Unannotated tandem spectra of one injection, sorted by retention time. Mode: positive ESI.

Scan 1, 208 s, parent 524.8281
strong (>30%): 89.0577 133.0847 177.1105 221.1387
medium (5-30%): 523.2764 243.1492 254.1428 210.1149 166.0893 144.0754 516.3154 175.0946 188.1045 80.0524 265.1622 124.0788 232.1303 199.1239 155.0961 102.0664 87.0399 178.1149 111.0702 134.0874 219.1271 397.2471 481.2611 131.0681
weak (<5%): 505.2892 283.1673 516.8083 371.2199

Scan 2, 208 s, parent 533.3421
strong (>30%): 133.0845 531.2897 89.0574 527.3041 177.1135 524.8300 188.1013 525.3270 193.0487 210.1155
medium (5-30%): 221.1395 199.1257 516.3145 232.1285 144.0763 531.7990 533.3384 527.8091 131.0690 149.0249 528.3134 124.0792 516.8150 222.1416 525.8241 276.1537 134.0905 525.2827 166.0885 254.1387 502.8021 178.1141 519.2345 87.0467 309.2046 531.7274

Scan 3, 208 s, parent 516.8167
strong (>30%): 133.0843 89.0577 177.1103
medium (5-30%): 199.1235 221.1351 155.0979 87.0411 124.0782 193.0485 265.1654 134.0849 102.0660 513.8126 243.1529 164.1040 514.3055 287.1715 254.1421 117.0900 175.0968 146.0918 210.1140
weak (<5%): 131.0685 166.0903 103.0357 80.0535 309.1901 483.2733 135.0997 219.1234 371.2267 239.1446 509.8036 184.8356 327.1980 134.0678

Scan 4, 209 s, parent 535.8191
strong (>30%): 133.0845 89.0574 177.1103 535.8158 527.8080 527.3072 221.1375 524.8235 193.0472
medium (5-30%): 210.1137 254.1424 166.0880 155.0970 232.1273 188.1017 525.3250 243.1472 516.3128 519.2470 103.0376 102.0660 276.1535 199.1245 87.0412 117.0885 134.0939 178.1130 528.3074 533.8456 149.0196 124.0789 533.3415 283.1800 80.0534 298.1673

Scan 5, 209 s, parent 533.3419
strong (>30%): 133.0846 89.0581 177.1106 527.3083 531.2913 524.8316 531.7887 533.3435
medium (5-30%): 193.0482 232.1286 188.1043 254.1420 131.0688 210.1146 276.1545 166.0897 516.3210 525.3278 124.0765 221.1437 103.0356 87.0410 149.0240 134.0874 527.8041 481.3121 519.2526 525.8320 309.1883 80.0514 516.8172 144.0789 528.2986 194.0509 320.1779 222.1405

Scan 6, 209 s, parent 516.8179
strong (>30%): 133.0850 177.1109 89.0577 155.0971
medium (5-30%): 221.1394 199.1256 243.1554 124.0806 102.0656 193.0508 131.0663 146.0944 168.1084 164.1042 481.2797 103.0352 87.0419 117.0901 220.1236 265.1580 178.1161 515.2386 375.1460 513.7672 176.9803 90.0602 462.2642 85.0603 458.2029 503.3136 512.2835 441.2641 130.8879
weak (<5%): 482.2003 107.0471 184.0405

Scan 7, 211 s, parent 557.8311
strong (>30%): 133.0837 557.8311 89.0574 549.3181 177.1111 549.8244
medium (5-30%): 546.8442 188.1013 254.1430 547.3463 232.1273 144.0771 276.1556 221.1368 166.0900 210.1120 243.1511 199.1268 124.0788 90.0607 87.0444 309.1931 538.8296 550.3193 117.0882 265.1635 155.0973 298.1714 371.2312 547.8641 353.2201

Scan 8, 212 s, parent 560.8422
strong (>30%): 133.0841 89.0582 177.1106 221.1382
medium (5-30%): 199.1245 155.0989 557.8247 124.0780 243.1473 134.0871 102.0667 265.1658 175.0946 87.0413 549.3286 193.0464 131.0685 190.1181 188.1022 549.8234 144.0759 254.1471 178.1121 558.3278
weak (<5%): 80.0521 558.8235 103.0738 556.3041 554.3383 133.0026 553.8292 194.0545 208.1180 195.1232 210.1202 331.1939

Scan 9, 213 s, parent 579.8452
strong (>30%): 579.8461 133.0844 571.3324 89.0581 571.8359 568.8554 577.8728 569.3571 177.1121 193.0468
medium (5-30%): 577.3686 254.1433 569.8616 276.1548 563.2701 221.1365 210.1157 188.1044 572.3347 166.0877 232.1312 144.0750 298.1663 265.1646 309.1895 178.1153 155.0954 570.3494 87.0420 199.1221 283.1740

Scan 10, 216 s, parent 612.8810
strong (>30%): 89.0573 133.0844 177.1107 611.3211
medium (5-30%): 221.1382 144.0756 166.0867 199.1236 117.0897 188.1015 612.8857 87.0417 155.0988 243.1511 604.3688 131.0681 222.1406 276.1541 611.2764 254.1415 295.6934 113.0584 468.2393 124.0755 146.0922 609.8504 284.1378 441.2617 428.2129 274.1775 102.0660 175.0932 181.1043 609.3250 219.1186 230.1542

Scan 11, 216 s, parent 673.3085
strong (>30%): 673.3076 463.1689
medium (5-30%): 192.1000 655.2995 445.1589 656.3057 319.1356 637.2949 193.1024 657.2933 317.1492 464.1706 273.1160 532.2358 301.1182 337.1443 124.0736 427.1539 267.0888 465.1925 638.2788 671.2869 150.0865 320.1320 405.1916 210.1336 447.1680 88.0716 209.1266 639.2864 281.0922 316.1406 222.0813 292.1089
weak (<5%): 201.1106 254.0713

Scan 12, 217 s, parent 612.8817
strong (>30%): 89.0579 133.0845 177.1103
medium (5-30%): 611.3160 221.1373 612.8743 188.1034 265.1664 199.1213 232.1295 166.0903 243.1516 117.0896 283.1763 103.0362 87.0401 397.2412 604.8680 276.1588 252.1689 210.1201 309.1935 144.0714 175.0933 287.1750 609.3322 590.8600 441.2605 595.3522 327.2061
weak (<5%): 604.3715 255.1463 468.2441 582.8555 359.1526

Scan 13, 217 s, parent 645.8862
strong (>30%): 645.8840 643.4086 89.0570 643.9141
medium (5-30%): 637.3753 133.0832 635.3987 177.1103 634.8977 637.8769 635.9037 626.3058 221.1376 638.3748 636.3900 624.2868 166.0916 144.0725 254.1418 626.3771 155.0957 276.1551 627.8852
weak (<5%): 627.3134 232.1271 295.6916 501.2324 625.3015 298.1685 117.0891 517.2089 317.7028 188.1026 87.0408 199.1284 518.2280

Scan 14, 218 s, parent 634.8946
strong (>30%): 89.0570 133.0840 177.1099 633.3408 221.1367
medium (5-30%): 265.1622 232.1276 634.8876 210.1167 166.0917 243.1469 188.1067 134.0866 317.6999 252.1592 345.1401 178.1154 613.3329 175.0970 601.2210 102.0652 124.0785 283.1726 543.1597 427.6839 633.2853 199.1233 405.7564 633.0988 211.1490 626.3756 631.8202 144.0706 320.2007 546.3534

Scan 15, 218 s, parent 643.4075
strong (>30%): 133.0836 643.4062 89.0586 177.1111 634.8892 637.3712
medium (5-30%): 624.2923 635.3985 626.3089 517.2219 221.1367 166.0876 641.3055 637.8744 124.0791 641.3490 265.1663 641.8572 139.0748 411.1918 604.3665 144.0737 273.1609 499.2135 625.3117 230.1501 274.1076 501.2319 210.1153 219.1193 528.2689 635.9345 276.1259 299.1374 175.0973 307.1822

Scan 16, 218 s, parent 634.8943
strong (>30%): 133.0851 89.0587 177.1107
medium (5-30%): 221.1341 298.1639 633.3454 243.1489 265.1571 199.1242 317.7045 631.8580 295.6909 155.1003 631.3476 133.0460 117.0869 328.1341 509.2188 87.0420 626.3810 166.0842 252.1635 318.2021 634.8904 131.0664 175.0966 588.1661 615.3604 301.1556 283.1733 327.2033 90.0599 456.2224 538.2539 495.2339 631.7680

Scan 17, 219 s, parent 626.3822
strong (>30%): 623.0318 133.0838 177.1083 624.2910 624.0272
medium (5-30%): 89.0564 87.0418 243.1534 155.0979 221.1372 301.1524 265.1631 146.0925 624.3718 245.9314 616.3635 529.3843 102.0640 80.0538 623.3197 103.0390 134.0917 588.2661 622.0250 90.0635 131.0692 615.3693 199.1255 483.2109 303.1698 407.1646 124.0772 541.0170 618.0059 466.2090 615.8553

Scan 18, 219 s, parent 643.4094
strong (>30%): 133.0832 634.8948 643.4087 89.0579 177.1096 641.3179 517.2213
medium (5-30%): 624.3075 637.3755 188.1027 481.2029 144.0763 635.3961 221.1463 625.3088 637.8663 254.1344 640.3639 626.3057 640.2983 240.1003 641.3572 166.0866 320.1751 453.2015 518.2111 198.0915 210.1140 499.2055 588.2529 164.0703 273.1608 199.1187 207.1336 419.2313 635.8996

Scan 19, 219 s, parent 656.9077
strong (>30%): 133.0851 89.0584 655.3578 656.9116 177.1108 303.1335
medium (5-30%): 447.1789 87.0419 655.3018 221.1376 188.1030 534.2448 276.1588 265.1635 429.1710 516.2280 257.1286 448.1731 517.2315 639.2955 124.0772 193.1322 449.1825 535.2521 283.1769 653.3691 131.0677 305.1505 640.3107 175.0917 166.0854 243.1498 345.1426 626.8842 102.0664 648.3912

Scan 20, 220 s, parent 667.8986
strong (>30%): 667.9010 133.0834 89.0585 665.9196 659.8890 665.4172 659.3870 656.9042
medium (5-30%): 177.1104 657.4171 221.1372 193.0429 166.0899 295.6873 254.1374 666.3538 567.2961 272.0233 303.1391 144.0781 175.0922 188.1046 612.5494 300.1894 232.1262 259.1170 210.1113

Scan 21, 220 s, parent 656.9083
strong (>30%): 89.0580 133.0849 177.1118 447.1765 639.3030 655.3491 301.1580 656.9081
medium (5-30%): 431.1716 534.2444 429.1653 655.2939 131.0695 243.1562 117.0870 232.1286 304.1385 221.1356 265.1571 654.3929 465.1893 255.1501 303.1301 448.1805 155.0976 188.1013 345.1465 276.1599 305.1537 353.1549 357.1520 146.9716 193.1333 339.7125 349.1415 353.2161

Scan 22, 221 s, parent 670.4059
strong (>30%): 133.0838 89.0572 667.8981 177.1097 155.0977 668.4034 668.8999
medium (5-30%): 221.1376 188.1013 199.1246 265.1655 243.1523 131.0703 102.0651 232.1408 353.2334 655.2899 87.0438 146.0930 324.1031 666.8149 117.0869 411.2346 124.0741 667.7875 371.2286 613.2717 303.7092 192.1006 285.1573 412.1888 659.4034 246.0773 237.0560 394.1776 667.3879

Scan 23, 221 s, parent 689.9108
strong (>30%): 689.9070 133.0840 89.0591 687.4351 687.9401 678.9229 681.4007
medium (5-30%): 679.4233 686.3774 298.1369 177.1087 295.6927 221.1364 239.1526 679.9488 276.1545 87.0420 343.1615 178.1171 117.0888 577.3040 647.1704 688.3437 254.1418 682.3921 574.2782 635.2744 539.7472 475.2924 182.0687 274.1737 120.0789 657.3732 202.1285 303.1551 325.1221

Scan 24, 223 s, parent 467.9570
strong (>30%): 89.0579 133.0835 155.0992 177.1105 221.1396
medium (5-30%): 215.1294 188.0997 199.1230 166.0874 210.1138 124.0810 243.1486 80.0510 146.0898 465.2848 435.2599 102.0665 91.0718 117.0902 134.0890 107.0673 459.9238 232.1295 122.0625 178.1166 239.1475 144.0831 345.1409 219.1153 99.9855 327.2043
weak (<5%): 147.1135 353.2152 86.0963 427.1751

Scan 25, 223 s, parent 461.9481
strong (>30%): 133.0838 89.0573 177.1092
medium (5-30%): 102.0658 124.0815 80.0541 87.0415 155.0949 111.0714 199.1302 146.0909 144.0740 131.0676 221.1324 168.1065 210.1175 175.0936 309.1875 459.1997 243.1494 126.0159 237.1315 176.0990 133.0555 170.0928 134.0920 115.0723 413.1371 117.0886 327.2115 224.0906 254.1330 166.0836 300.1251
weak (<5%): 287.1768 246.8387

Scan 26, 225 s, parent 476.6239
strong (>30%): 133.0848 89.0578 177.1105 155.0979
medium (5-30%): 87.0416 221.1391 166.0909 102.0666 80.0525 124.0787 199.1225 146.0930 210.1134 131.0671 134.0909 168.1032 473.9067 144.0770 254.1379 171.1176 151.0936
weak (<5%): 228.7861 399.1168 432.2747 459.2765 218.1005 427.2383 209.1306 220.0576 283.1783 193.1062 474.0253 232.1239 279.2036 209.0929 297.1238

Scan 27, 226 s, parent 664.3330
strong (>30%): 664.3351 416.1799
medium (5-30%): 205.0967 343.1672 371.1800 423.2345 148.0716 298.1590 467.2404 541.2542 359.1759 417.1883 418.1945 270.1286 540.2632
weak (<5%): 341.1482 370.1739 662.3023 495.2400 620.3384 658.6794 144.0712 161.0778 625.3208 370.0889 570.0098 319.1358 622.7807 331.1109 511.2824 155.0920 192.0683 401.6874 480.1349 496.2750 546.8479

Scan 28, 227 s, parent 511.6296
strong (>30%): 133.0842 89.0576 177.1086
medium (5-30%): 221.1361 166.0882 215.1266 188.1017 178.1140 144.0742 146.0935 102.0668 210.1156 155.0979 168.1070 87.0428 265.1584 254.1426 292.8427 199.1222 243.1559 506.2773 414.2953 508.9492 124.0743 232.1227 327.2008 131.0692 283.1798 90.0602 251.0781
weak (<5%): 353.2181 222.1396 301.8456 137.0628 277.0927

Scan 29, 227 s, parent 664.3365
strong (>30%): 664.3331
medium (5-30%): 416.1814 343.1649 417.1883 372.1884 373.2004 133.0829
weak (<5%): 221.0923 371.1788 284.1357 495.2766 273.1573 89.0580 225.1196 370.1732 591.3193 540.2606 191.0766 396.1627 661.2750 166.0828 593.3250 275.1691 620.3262 187.1345 175.1160 662.3193 426.2634 205.0964 441.2742 625.3294 298.1464 401.6500 207.1107 291.1707 121.9141

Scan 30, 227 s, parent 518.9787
strong (>30%): 133.0849 89.0578 144.0756 124.0800
medium (5-30%): 221.1388 462.2723 177.1103 188.1012 155.1010 102.0660 232.1346 254.1413 463.2762 175.0950 199.1252 265.1585 309.1869 243.1517 134.0868 174.0726 251.0806 185.1290 287.1815 115.0775 397.2343 87.0418 279.8454 498.2874 131.0691 137.0710 80.0529 433.3394 120.0788 371.1399 337.2522 481.2834

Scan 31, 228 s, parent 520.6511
strong (>30%): 133.0839 89.0575 177.1107
medium (5-30%): 155.0974 146.0919 124.0789 221.1374 166.0877 102.0669 188.1023 144.0760 87.0431 199.1229 175.0954 117.0895 265.1637 168.1038 298.1705 283.1649 80.0539 254.1372 221.0933 142.0870 90.0624 173.0913
weak (<5%): 518.9799 178.1196 164.1055 129.0957 232.1308 344.2274 210.1289 270.8388 134.0912 222.1438 283.1898

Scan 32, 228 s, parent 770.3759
strong (>30%): 770.3752
medium (5-30%): 343.1660 767.3600 351.0852 397.1622 768.3687 121.0275 166.0853 269.1282 522.2111 767.4855 768.3160 177.1116 221.1351 209.1308 133.0844 358.1801 87.0419 293.0890 593.3287 466.2377 524.3157 467.2103 150.0896 89.0566 136.0737 325.1472 304.1671 344.1635 523.2168 325.1032 398.1650 646.3016 473.1787 591.3237 398.9397

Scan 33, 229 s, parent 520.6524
strong (>30%): 133.0848 89.0576 177.1120
medium (5-30%): 124.0799 221.1378 155.0954 199.1241 146.0926 80.0526 87.0420 102.0668 265.1614 166.0899 168.1082 188.1004 111.0723 175.0927 208.1319 131.0692 243.1485 134.0909 103.0348 156.0937 190.1216 210.1154 144.0728 232.1277
weak (<5%): 397.2494 193.1032 403.1512 463.3142 171.1371 178.1127 217.1194 253.1302 147.0605

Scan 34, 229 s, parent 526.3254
strong (>30%): 89.0578 133.0849 177.1095 221.1372
medium (5-30%): 166.0888 210.1173 124.0782 144.0760 146.0921 276.1621 199.1259 102.0654 232.1356 190.1171 159.0977 117.0865 265.1630 87.0408 309.1813 134.0880 397.2513 362.2621 243.1251 523.3540 178.1182 501.8410 312.0900 239.1159 253.0866 270.8451 243.1408 317.1884 518.9929 223.1076 400.2053 120.0782

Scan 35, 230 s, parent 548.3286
strong (>30%): 177.1113 133.0845 89.0579 210.1171
medium (5-30%): 155.0948 221.1205 124.0791 221.1395 188.1017 243.1482 545.9645 277.0964 144.0781 199.1204 232.1318 166.0885 131.0716 87.0418 320.1789 254.1387 543.3229 297.8909 309.1935 287.1811 265.1720 80.0534 545.3326 157.0833 307.1730 170.0869 186.1156 222.1408 545.2354 146.0964 263.1338 168.1018

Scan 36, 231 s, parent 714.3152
strong (>30%): 714.3203
medium (5-30%): 466.1645 590.2445 299.0671 273.1584
weak (<5%): 696.3069 467.1723 343.1648 291.1792 168.1026 386.2139 166.0807 174.0527 191.0819 247.0932 397.1641 301.1560 467.1352 241.1321 299.1437 424.1542 300.0758 311.0802 192.0630 481.2378 126.0911 404.2289 548.3061 302.0926 369.1364 663.9144 358.1712 354.1393 406.1294 474.2114 244.0743

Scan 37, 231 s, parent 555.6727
strong (>30%): 89.0575 133.0847 177.1104
medium (5-30%): 188.1032 221.1385 166.0903 87.0411 199.1247 215.1230 243.1494 124.0781 210.1175 254.1413 548.6611 144.0738 397.2373 549.9852 271.1468 320.1783 168.1018 80.0518 551.3214 162.1128 137.0562 279.8229 285.1221 90.0667 178.1124 217.1015 550.9938 301.1605 552.3109 276.1520 504.0389 134.0867 433.2299

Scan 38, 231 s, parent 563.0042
strong (>30%): 133.0846 89.0576 177.1093 210.1120 221.1339 188.1063
medium (5-30%): 155.0971 166.0899 254.1393 309.1938 232.1261 243.1459 102.0670 265.1505 561.3526 477.1966 560.3133 90.0620 560.2538 111.0719 276.1576 190.1161 199.1253 425.2433 124.0795 286.1791 456.1458 521.1648 395.2267 315.9377 560.9683 561.2688 436.2008 303.1427 134.0840 336.8669

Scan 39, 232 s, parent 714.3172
strong (>30%): 714.3180
medium (5-30%): 299.0676 273.1570 466.1587
weak (<5%): 164.0675 464.1472 589.2335 467.1656 384.1919 192.0673 712.3665 177.1033 301.0725 361.1937 591.2465 712.4169 207.1088 271.1445 448.1510 590.2469 589.2665 465.1963 302.1569 424.1602 317.1519 334.1174 528.1028 344.1981 355.7040 711.3643 299.1871 300.0678 411.1532 711.3082 219.1218 701.3872

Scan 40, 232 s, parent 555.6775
strong (>30%): 133.0845 89.0573 177.1106 221.1424
medium (5-30%): 102.0658 210.1136 155.0977 137.0577 190.1164 124.0799 215.1231 166.0871 196.0899 87.0417 232.1396 144.0751 539.2888 168.1109 146.0906 166.0753 550.3288 206.0819 356.2128 429.2951 463.2420 250.1354 195.1239 199.1235 90.0622 188.1054 416.1745 219.1200 434.1855 197.1171 315.6906 528.0313

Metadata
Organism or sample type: Homo sapiens
Mass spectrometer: maXis impact HD
Material: stool (fecal swab)
Extract: 90% ethanol-water
Method: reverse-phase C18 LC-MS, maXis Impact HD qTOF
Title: American Gut Phase 1 - Metabolomics
